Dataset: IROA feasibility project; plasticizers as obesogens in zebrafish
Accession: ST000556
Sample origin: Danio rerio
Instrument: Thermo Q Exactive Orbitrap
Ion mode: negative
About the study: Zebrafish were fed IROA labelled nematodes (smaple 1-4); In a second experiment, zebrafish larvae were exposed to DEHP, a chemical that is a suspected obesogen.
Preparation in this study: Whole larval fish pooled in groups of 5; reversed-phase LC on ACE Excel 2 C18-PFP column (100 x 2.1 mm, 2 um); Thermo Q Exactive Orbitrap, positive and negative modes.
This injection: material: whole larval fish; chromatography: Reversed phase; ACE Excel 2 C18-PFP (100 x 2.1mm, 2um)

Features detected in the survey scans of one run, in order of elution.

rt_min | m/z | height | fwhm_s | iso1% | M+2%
0.71 | 224.839 | 2.1e4 | 1 | - | -
0.71 | 264.103 | 1.9e4 | 1 | - | -
0.71 | 196.037 | 1.3e5 | 2 | - | -
0.71 | 129.019 | 1.2e5 | 2 | - | -
0.71 | 243.038 | 9.8e4 | 2 | - | -
0.71 | 168.990 | 6.3e4 | 3 | 15 | -
0.71 | 198.888 | 5.8e4 | 3 | - | -
0.71 | 270.939 | 4.8e4 | 1 | - | -
0.71 | 179.029 | 4.6e4 | 1 | - | -
0.71 | 265.020 | 4.5e4 | 2 | - | -
0.71 | 260.889 | 3.9e4 | 3 | - | -
0.71 | 152.002 | 3.7e4 | 1 | - | -
0.71 | 289.033 | 3.3e4 | 3 | - | -
0.71 | 191.986 | 3.3e4 | 2 | - | -
0.71 | 138.031 | 3.2e4 | 2 | - | -
0.71 | 148.864 | 2.9e4 | 2 | - | -
0.71 | 261.001 | 2.8e4 | 2 | - | -
0.71 | 249.038 | 2.6e4 | 1 | - | -
0.71 | 682.730 | 2.5e4 | 1 | - | -
0.71 | 143.046 | 2.1e4 | 1 | - | -
0.71 | 161.057 | 1.3e5 | 3 | 7 | -
0.71 | 288.950 | 1.1e5 | 1 | - | -
0.71 | 181.038 | 1.0e5 | 2 | - | -
0.71 | 146.867 | 8.0e4 | 2 | - | -
0.71 | 301.012 | 7.3e4 | 1 | - | -
0.71 | 229.012 | 6.5e4 | 3 | - | -
0.71 | 260.981 | 4.4e4 | 1 | - | -
0.71 | 126.903 | 3.8e4 | 2 | - | -
0.71 | 287.953 | 3.4e4 | 1 | - | -
0.71 | 200.885 | 3.3e4 | 2 | - | -
0.71 | 158.892 | 3.3e4 | 1 | - | -
0.71 | 373.025 | 2.5e4 | 1 | - | -
0.71 | 254.962 | 2.3e4 | 1 | - | -
0.71 | 257.819 | 2.2e4 | 1 | - | -
0.71 | 245.088 | 2.2e4 | 2 | - | -
0.71 | 280.035 | 2.2e4 | 1 | - | -
0.71 | 274.141 | 2.0e4 | 3 | - | -
0.72 | 156.895 | 1.3e5 | 3 | - | -
0.72 | 278.980 | 1.2e5 | 1 | - | -
0.72 | 164.835 | 9.5e4 | 2 | - | -
0.72 | 269.051 | 6.0e4 | 3 | - | -
0.72 | 178.834 | 5.4e4 | 2 | - | -
0.72 | 209.975 | 4.8e4 | 1 | - | -
0.72 | 294.051 | 4.7e4 | 1 | - | -
0.72 | 276.040 | 4.2e4 | 1 | - | -
0.72 | 272.054 | 3.6e4 | 2 | - | -
0.72 | 277.984 | 3.1e4 | 1 | - | -
0.72 | 301.084 | 2.7e4 | 1 | - | -
0.72 | 128.901 | 2.5e4 | 2 | - | -
0.72 | 168.836 | 1.9e4 | 2 | - | -
0.72 | 193.816 | 1.2e5 | 2 | - | -
0.72 | 256.975 | 9.7e4 | 2 | - | -
0.72 | 78.918 | 9.0e4 | 2 | - | -
0.72 | 215.996 | 6.5e4 | 5 | - | -
0.72 | 168.043 | 6.3e4 | 2 | - | -
0.72 | 127.051 | 6.1e4 | 3 | - | -
0.72 | 170.974 | 3.5e4 | 1 | - | -
0.72 | 170.833 | 3.1e4 | 2 | - | -
0.72 | 217.047 | 3.1e4 | 2 | - | -
0.72 | 158.847 | 2.6e4 | 1 | - | -
0.72 | 316.963 | 2.6e4 | 1 | - | -
0.72 | 99.019 | 2.5e4 | 2 | - | -
0.72 | 220.032 | 2.4e4 | 1 | - | -
0.72 | 239.008 | 1.1e5 | 2 | - | -
0.72 | 89.075 | 1.0e5 | 3 | - | -
0.72 | 310.992 | 9.7e4 | 3 | - | -
0.72 | 148.989 | 5.7e4 | 4 | - | -
0.72 | 280.975 | 4.8e4 | 1 | - | -
0.72 | 188.984 | 4.7e4 | 4 | - | -
0.72 | 279.980 | 4.2e4 | 1 | - | -
0.72 | 183.036 | 4.1e4 | 2 | - | -
0.72 | 236.968 | 3.9e4 | 1 | - | -
0.72 | 223.036 | 3.6e4 | 1 | - | -
0.72 | 365.050 | 3.4e4 | 1 | - | -
0.72 | 188.067 | 3.2e4 | 2 | - | -
0.72 | 178.048 | 2.2e4 | 1 | - | -
0.73 | 88.901 | 1.0e5 | 3 | - | -
0.73 | 245.043 | 8.2e4 | 2 | - | -
0.73 | 173.990 | 8.0e4 | 3 | - | -
0.73 | 208.917 | 4.9e4 | 4 | - | -
0.73 | 212.962 | 3.9e4 | 2 | - | -
0.73 | 184.006 | 2.4e4 | 2 | - | -
0.73 | 264.991 | 2.3e4 | 1 | - | -
0.73 | 174.986 | 1.5e5 | 2 | - | -
0.73 | 160.990 | 1.2e5 | 3 | - | -
0.73 | 139.997 | 1.0e5 | 1 | - | -
0.73 | 218.992 | 9.9e4 | 3 | - | -
0.73 | 89.076 | 9.8e4 | 1 | - | -
0.73 | 166.924 | 7.5e4 | 1 | - | -
0.73 | 223.045 | 5.9e4 | 3 | - | -
0.73 | 136.932 | 5.4e4 | 2 | - | -
0.73 | 258.971 | 4.0e4 | 3 | - | -
0.73 | 332.975 | 2.3e4 | 2 | - | -
0.73 | 180.900 | 2.0e4 | 1 | - | -
0.73 | 119.035 | 9.7e4 | 2 | - | -
0.73 | 164.957 | 7.9e4 | 2 | - | -
0.73 | 204.005 | 7.3e4 | 1 | - | -
0.73 | 200.009 | 6.0e4 | 2 | - | -
0.73 | 139.980 | 4.6e4 | 2 | - | -
0.73 | 71.013 | 4.4e4 | 2 | - | -
0.73 | 216.012 | 4.3e4 | 2 | - | -
0.73 | 159.993 | 4.0e4 | 2 | - | -
0.73 | 283.015 | 3.9e4 | 1 | - | -
0.73 | 109.008 | 3.4e4 | 2 | - | -
0.73 | 257.039 | 3.4e4 | 2 | - | -
0.73 | 248.987 | 3.4e4 | 2 | - | -
0.73 | 181.072 | 2.7e4 | 2 | - | -
0.73 | 166.973 | 2.7e4 | 1 | - | -
0.73 | 192.996 | 2.2e4 | 1 | - | -
0.73 | 285.019 | 2.2e4 | 1 | - | -
0.73 | 294.069 | 2.2e4 | 1 | - | -
0.73 | 266.005 | 2.1e4 | 1 | - | -
0.74 | 274.982 | 1.5e5 | 2 | 7 | 12
0.74 | 190.002 | 1.3e5 | 4 | - | -
0.74 | 273.986 | 1.2e5 | 2 | - | -
0.74 | 262.038 | 1.1e5 | 1 | - | -
0.74 | 131.013 | 1.0e5 | 2 | - | -
0.74 | 249.020 | 1.0e5 | 1 | - | -
0.74 | 128.035 | 9.4e4 | 3 | - | -
0.74 | 235.004 | 9.2e4 | 3 | - | -
0.74 | 143.035 | 8.8e4 | 3 | - | -
0.74 | 221.009 | 8.4e4 | 2 | - | -
0.74 | 113.024 | 7.7e4 | 2 | - | -
0.74 | 159.008 | 7.5e4 | 1 | - | -
0.74 | 130.017 | 6.9e4 | 2 | - | -
0.74 | 158.991 | 6.4e4 | 2 | - | -
0.74 | 292.073 | 5.7e4 | 1 | - | -
0.74 | 161.007 | 5.6e4 | 1 | - | -
0.74 | 220.012 | 5.1e4 | 3 | - | -
0.74 | 130.996 | 4.9e4 | 1 | - | -
0.74 | 213.049 | 4.9e4 | 2 | - | -
0.74 | 229.980 | 4.9e4 | 2 | - | -
0.74 | 228.063 | 4.2e4 | 2 | - | -
0.74 | 288.023 | 4.1e4 | 1 | - | -
0.74 | 189.005 | 4.0e4 | 1 | - | -
0.74 | 174.024 | 3.7e4 | 1 | - | -
0.74 | 140.967 | 3.4e4 | 1 | - | -
0.74 | 172.990 | 2.9e4 | 3 | - | -
0.74 | 116.004 | 2.9e4 | 1 | - | -
0.74 | 226.928 | 2.7e4 | 1 | - | -
0.74 | 218.976 | 2.1e4 | 3 | - | -
0.74 | 172.830 | 2.1e4 | 3 | - | -
0.74 | 150.023 | 2.1e4 | 1 | - | -
0.74 | 219.968 | 2.0e4 | 1 | - | -
0.74 | 316.012 | 2.0e4 | 1 | - | -
0.74 | 122.966 | 1.9e4 | 1 | - | -
0.74 | 119.947 | 1.5e5 | 2 | - | -
0.74 | 289.020 | 1.3e5 | 2 | - | -
0.74 | 117.000 | 1.1e5 | 2 | - | -
0.74 | 104.020 | 1.1e5 | 2 | - | -
0.74 | 101.024 | 9.6e4 | 3 | - | -
0.74 | 234.008 | 9.3e4 | 3 | - | -
0.74 | 248.023 | 8.6e4 | 1 | - | -
0.74 | 178.018 | 7.5e4 | 2 | - | -
0.74 | 263.034 | 7.3e4 | 2 | - | -
0.74 | 217.997 | 7.0e4 | 3 | - | -
0.74 | 261.041 | 6.9e4 | 1 | - | -
0.74 | 175.009 | 6.6e4 | 2 | - | -
0.74 | 219.027 | 6.3e4 | 2 | - | -
0.74 | 244.015 | 6.2e4 | 2 | - | -
0.74 | 107.012 | 5.9e4 | 2 | - | -
0.74 | 158.012 | 5.3e4 | 1 | - | -
0.74 | 121.944 | 4.6e4 | 3 | - | -
0.74 | 181.917 | 4.2e4 | 2 | - | -
0.74 | 186.039 | 3.9e4 | 2 | - | -
0.74 | 106.016 | 3.2e4 | 1 | - | -
0.74 | 305.049 | 3.1e4 | 1 | - | -
0.74 | 131.035 | 3.0e4 | 2 | - | -
0.74 | 160.010 | 2.8e4 | 1 | - | -
0.74 | 206.001 | 2.5e4 | 1 | - | -
0.74 | 187.025 | 2.4e4 | 3 | - | -
0.74 | 175.020 | 2.3e4 | 2 | - | -
0.74 | 234.026 | 2.3e4 | 2 | - | -
0.74 | 260.045 | 2.3e4 | 1 | - | -
0.74 | 180.881 | 2.1e4 | 2 | - | -
0.74 | 304.052 | 2.1e4 | 1 | - | -
0.74 | 152.019 | 2.1e4 | 1 | - | -
0.74 | 222.025 | 2.0e4 | 1 | - | -
0.74 | 152.996 | 1.2e5 | 2 | - | -
0.74 | 113.988 | 1.1e5 | 3 | - | -
0.74 | 230.975 | 9.5e4 | 2 | - | -
0.74 | 306.045 | 5.1e4 | 2 | - | -
0.74 | 242.009 | 4.3e4 | 2 | - | -
0.74 | 257.025 | 4.2e4 | 3 | - | -
0.74 | 185.972 | 4.0e4 | 2 | - | -
0.74 | 151.022 | 3.9e4 | 3 | - | -
0.74 | 157.995 | 3.7e4 | 1 | - | -
0.74 | 307.041 | 3.5e4 | 1 | - | -
0.74 | 149.046 | 3.0e4 | 3 | - | -
0.74 | 272.991 | 2.9e4 | 2 | - | -
0.74 | 134.011 | 2.9e4 | 1 | - | -
0.74 | 137.006 | 2.3e4 | 2 | - | -
0.74 | 230.039 | 2.2e4 | 1 | - | -
0.74 | 153.015 | 2.1e4 | 2 | - | -
0.74 | 198.908 | 2.1e4 | 1 | - | -
0.74 | 283.105 | 2.0e4 | 2 | - | -
0.75 | 195.051 | 1.2e5 | 3 | - | -
0.75 | 214.033 | 9.3e4 | 2 | - | -
0.75 | 186.969 | 9.0e4 | 1 | - | -
0.75 | 231.024 | 8.6e4 | 2 | - | -
0.75 | 177.980 | 7.3e4 | 2 | - | -
0.75 | 229.998 | 5.7e4 | 2 | - | -
0.75 | 94.980 | 5.4e4 | 2 | - | -
0.75 | 242.079 | 5.2e4 | 4 | - | -
0.75 | 135.007 | 4.8e4 | 2 | - | -
0.75 | 181.947 | 4.1e4 | 2 | - | -
0.75 | 163.025 | 3.9e4 | 3 | - | -
0.75 | 159.965 | 3.7e4 | 2 | - | -
0.75 | 102.056 | 3.6e4 | 2 | - | -
0.75 | 279.012 | 2.5e4 | 2 | - | -
0.75 | 221.025 | 1.9e4 | 1 | - | -
0.75 | 346.089 | 1.4e5 | 3 | 15 | -
0.75 | 101.980 | 1.1e5 | 3 | - | -
0.75 | 258.023 | 8.7e4 | 3 | - | -
0.75 | 319.090 | 7.8e4 | 2 | - | -
0.75 | 279.926 | 7.3e4 | 2 | - | -
0.75 | 242.051 | 5.8e4 | 2 | - | -
0.75 | 232.093 | 5.3e4 | 2 | - | -
0.75 | 235.936 | 4.8e4 | 2 | - | -
0.75 | 168.027 | 4.4e4 | 2 | - | -
0.75 | 252.927 | 3.7e4 | 2 | - | -
0.75 | 209.066 | 3.6e4 | 2 | - | -
0.75 | 207.013 | 3.0e4 | 1 | - | -
0.75 | 133.998 | 2.8e4 | 3 | - | -
0.75 | 124.991 | 2.6e4 | 2 | - | -
0.75 | 181.938 | 2.5e4 | 2 | - | -
0.75 | 118.992 | 2.4e4 | 5 | - | -
0.75 | 126.000 | 2.2e4 | 2 | - | -
0.75 | 196.986 | 2.1e4 | 1 | - | -
0.75 | 207.918 | 2.0e4 | 2 | - | -
0.75 | 180.941 | 2.0e4 | 1 | - | -
0.75 | 88.966 | 1.3e5 | 2 | - | -
0.75 | 172.005 | 6.7e4 | 5 | - | -
0.75 | 277.016 | 6.7e4 | 2 | - | -
0.75 | 225.926 | 5.9e4 | 1 | - | -
0.75 | 275.021 | 3.1e4 | 2 | - | -
0.75 | 190.021 | 3.0e4 | 1 | - | -
0.75 | 219.062 | 2.9e4 | 2 | - | -
0.75 | 175.047 | 2.8e4 | 2 | - | -
0.75 | 168.013 | 2.5e4 | 2 | - | -
0.75 | 278.015 | 2.5e4 | 2 | - | -
0.75 | 189.930 | 2.4e4 | 2 | - | -
0.75 | 206.016 | 2.3e4 | 1 | - | -
0.75 | 212.022 | 2.2e4 | 3 | - | -
0.75 | 235.023 | 2.1e4 | 2 | - | -
0.75 | 214.880 | 2.1e4 | 2 | - | -
0.76 | 188.006 | 1.0e5 | 1 | - | -
0.76 | 213.018 | 9.2e4 | 4 | - | -
0.76 | 214.014 | 8.7e4 | 4 | - | -
0.76 | 276.018 | 8.1e4 | 2 | - | -
0.76 | 200.017 | 3.8e4 | 2 | - | -
0.76 | 259.934 | 3.3e4 | 2 | - | -
0.76 | 414.088 | 2.7e4 | 3 | - | -
0.76 | 144.995 | 2.0e4 | 4 | - | -
0.76 | 259.105 | 3.5e4 | 2 | - | -
0.76 | 187.861 | 2.6e4 | 3 | - | -
0.76 | 196.976 | 2.3e4 | 2 | - | -
0.76 | 264.083 | 2.1e4 | 2 | - | -
0.76 | 121.012 | 2.0e4 | 3 | - | -
0.77 | 138.971 | 3.1e4 | 2 | - | -
0.77 | 232.026 | 9.4e4 | 2 | 10 | -
0.77 | 131.082 | 9.1e4 | 2 | - | -
0.77 | 439.086 | 3.7e4 | 3 | - | -
0.77 | 530.878 | 2.0e4 | 1 | - | -
0.77 | 324.985 | 2.0e4 | 2 | - | -
0.77 | 276.038 | 1.9e4 | 1 | - | -
0.77 | 205.083 | 8.2e4 | 3 | - | -
0.77 | 277.984 | 2.9e4 | 3 | - | -
0.77 | 246.073 | 2.4e4 | 2 | - | -
0.77 | 293.996 | 2.3e4 | 3 | - | -
0.78 | 135.030 | 8.6e4 | 5 | - | -
0.78 | 281.087 | 3.7e4 | 2 | - | -
0.78 | 385.097 | 3.7e4 | 2 | - | -
0.78 | 88.899 | 1.5e5 | 3 | - | -
0.78 | 202.083 | 3.8e4 | 5 | - | -
0.78 | 506.153 | 2.8e4 | 2 | - | -
0.78 | 263.077 | 2.1e4 | 2 | - | -
0.78 | 377.086 | 1.3e5 | 3 | 21 | 36
0.78 | 189.021 | 9.2e4 | 2 | - | -
0.78 | 134.990 | 6.5e4 | 4 | - | -
0.78 | 166.975 | 5.3e4 | 2 | - | -
0.78 | 221.066 | 5.1e4 | 3 | - | -
0.78 | 420.077 | 3.8e4 | 2 | - | -
0.78 | 188.025 | 2.0e4 | 2 | - | -
0.79 | 89.076 | 1.3e5 | 1 | - | -
0.79 | 278.980 | 1.1e5 | 3 | - | -
0.79 | 398.094 | 9.2e4 | 3 | 16 | -
0.79 | 455.100 | 9.0e4 | 2 | 23 | 26
0.79 | 376.043 | 3.1e4 | 2 | - | -
0.79 | 260.969 | 3.0e4 | 3 | - | -
0.79 | 233.978 | 2.0e4 | 2 | - | -
0.79 | 376.084 | 4.4e4 | 2 | - | -
0.79 | 126.905 | 2.5e4 | 2 | - | -
0.80 | 88.966 | 1.4e5 | 2 | - | -
0.80 | 231.978 | 6.8e4 | 5 | - | -
0.80 | 210.972 | 4.5e4 | 2 | - | -
0.80 | 203.067 | 4.2e4 | 2 | - | -
0.80 | 170.974 | 3.4e4 | 3 | - | -
0.80 | 162.077 | 9.9e4 | 2 | - | -
0.80 | 140.986 | 5.1e4 | 3 | - | -
0.80 | 100.988 | 4.6e4 | 2 | - | -
0.80 | 115.015 | 3.7e4 | 8 | - | -
0.80 | 225.024 | 2.8e4 | 2 | - | -
0.80 | 184.970 | 2.2e4 | 5 | - | -
0.80 | 256.059 | 2.1e4 | 2 | - | -
0.80 | 304.914 | 3.4e4 | 4 | - | -
0.80 | 167.932 | 2.9e4 | 1 | - | -
0.81 | 89.010 | 1.5e5 | 12 | - | -
0.81 | 152.002 | 7.2e4 | 3 | - | -
0.81 | 166.924 | 2.7e4 | 4 | - | -
0.81 | 159.004 | 2.7e4 | 2 | - | -
0.81 | 206.067 | 2.2e4 | 2 | - | -
0.81 | 266.087 | 2.0e4 | 3 | - | -
0.81 | 84.951 | 5.4e4 | 2 | - | -
0.82 | 82.954 | 1.5e5 | 2 | - | -
0.82 | 221.031 | 1.2e5 | 3 | 6 | -
0.82 | 149.009 | 3.5e4 | 9 | - | -
0.82 | 191.020 | 2.3e4 | 2 | - | -
0.82 | 180.059 | 2.1e4 | 2 | - | -
0.82 | 100.988 | 7.0e4 | 2 | - | -
0.82 | 207.014 | 3.4e4 | 2 | - | -
0.82 | 177.041 | 2.1e4 | 3 | - | -
0.83 | 175.072 | 1.3e5 | 3 | 10 | -
0.83 | 97.004 | 3.7e4 | 5 | - | -
0.83 | 138.031 | 2.5e4 | 8 | - | -
0.83 | 273.120 | 2.2e4 | 2 | - | -
0.83 | 215.022 | 2.1e4 | 2 | - | -
0.83 | 189.088 | 4.7e4 | 2 | - | -
0.83 | 565.047 | 2.3e4 | 2 | - | -
0.83 | 173.007 | 2.1e4 | 2 | - | -
0.83 | 618.155 | 5.0e4 | 4 | - | -
0.83 | 425.130 | 2.8e4 | 4 | - | -
0.83 | 505.167 | 2.6e4 | 2 | - | -
0.83 | 260.089 | 2.2e4 | 2 | - | -
0.83 | 443.140 | 2.2e4 | 3 | - | -
0.83 | 113.024 | 2.1e4 | 2 | - | -
0.84 | 601.133 | 4.3e4 | 4 | - | -
0.84 | 679.124 | 2.7e4 | 3 | - | -
0.84 | 386.094 | 2.0e4 | 2 | - | -
0.84 | 296.098 | 8.5e4 | 3 | - | -
0.84 | 633.123 | 2.8e4 | 4 | - | -
0.84 | 566.159 | 2.0e4 | 3 | - | -
0.85 | 193.035 | 5.5e4 | 2 | - | -
0.85 | 383.119 | 4.5e4 | 4 | - | -
0.85 | 471.134 | 3.0e4 | 3 | - | -
0.85 | 601.173 | 2.2e4 | 2 | - | -
0.85 | 547.153 | 5.6e4 | 4 | 16 | -
0.85 | 705.137 | 5.0e4 | 4 | - | -
0.85 | 639.166 | 4.0e4 | 4 | 38 | -
0.85 | 591.140 | 3.5e4 | 4 | - | -
0.85 | 439.120 | 2.8e4 | 2 | - | -
0.85 | 429.126 | 2.6e4 | 3 | - | -
0.85 | 571.149 | 2.1e4 | 3 | - | -
0.86 | 661.142 | 6.5e4 | 3 | - | -
0.86 | 604.172 | 2.6e4 | 3 | - | -
0.86 | 219.099 | 2.0e4 | 2 | - | -
0.86 | 182.013 | 1.1e5 | 3 | - | -
0.86 | 455.101 | 3.8e4 | 2 | - | -
0.86 | 677.105 | 2.3e4 | 3 | - | -
0.86 | 579.176 | 2.1e4 | 2 | - | -
0.86 | 142.996 | 2.2e4 | 2 | - | -
0.86 | 607.124 | 2.1e4 | 3 | - | -
0.87 | 89.075 | 1.6e5 | 1 | - | -
0.87 | 246.109 | 1.3e5 | 2 | 15 | -
0.87 | 377.086 | 5.0e4 | 3 | - | -
0.87 | 145.062 | 4.9e4 | 2 | - | -
0.87 | 621.151 | 2.3e4 | 3 | - | -
0.87 | 88.899 | 1.2e5 | 2 | - | -
0.88 | 606.076 | 6.9e4 | 3 | 24 | -
0.88 | 159.078 | 5.9e4 | 2 | - | -
0.88 | 89.077 | 4.8e4 | 1 | - | -
0.88 | 343.995 | 3.5e4 | 2 | - | -
0.88 | 99.020 | 2.2e4 | 10 | - | -
0.88 | 100.988 | 6.2e4 | 4 | - | -
0.88 | 233.077 | 5.9e4 | 2 | - | -
0.88 | 634.228 | 4.8e4 | 2 | 27 | -
0.88 | 637.251 | 4.0e4 | 2 | - | -
0.88 | 272.054 | 2.0e4 | 2 | - | -
0.89 | 263.038 | 5.3e4 | 2 | - | -
0.89 | 160.061 | 3.5e4 | 2 | - | -
0.89 | 304.009 | 2.2e4 | 2 | - | -
0.89 | 219.893 | 2.0e4 | 1 | - | -
0.89 | 245.057 | 6.0e4 | 2 | - | -
0.89 | 112.052 | 2.0e4 | 1 | - | -
0.89 | 152.044 | 1.9e4 | 2 | - | -
0.90 | 201.069 | 1.5e5 | 2 | 8 | 18
0.90 | 242.039 | 6.8e4 | 2 | - | -
0.90 | 352.089 | 2.1e4 | 2 | - | -
0.90 | 117.019 | 2.1e4 | 1 | - | -
0.90 | 260.020 | 6.6e4 | 3 | - | -
0.90 | 203.019 | 4.3e4 | 4 | - | -
0.90 | 188.021 | 2.7e4 | 2 | - | -
0.90 | 181.018 | 2.4e4 | 3 | - | -
0.90 | 286.132 | 2.1e4 | 2 | - | -
0.90 | 84.008 | 5.1e4 | 20 | - | -
0.90 | 88.902 | 4.0e4 | 1 | - | -
0.91 | 89.075 | 1.3e5 | 1 | - | -
0.91 | 88.899 | 1.2e5 | 1 | - | -
0.91 | 157.037 | 6.7e4 | 2 | - | -
0.91 | 189.088 | 4.0e4 | 3 | - | -
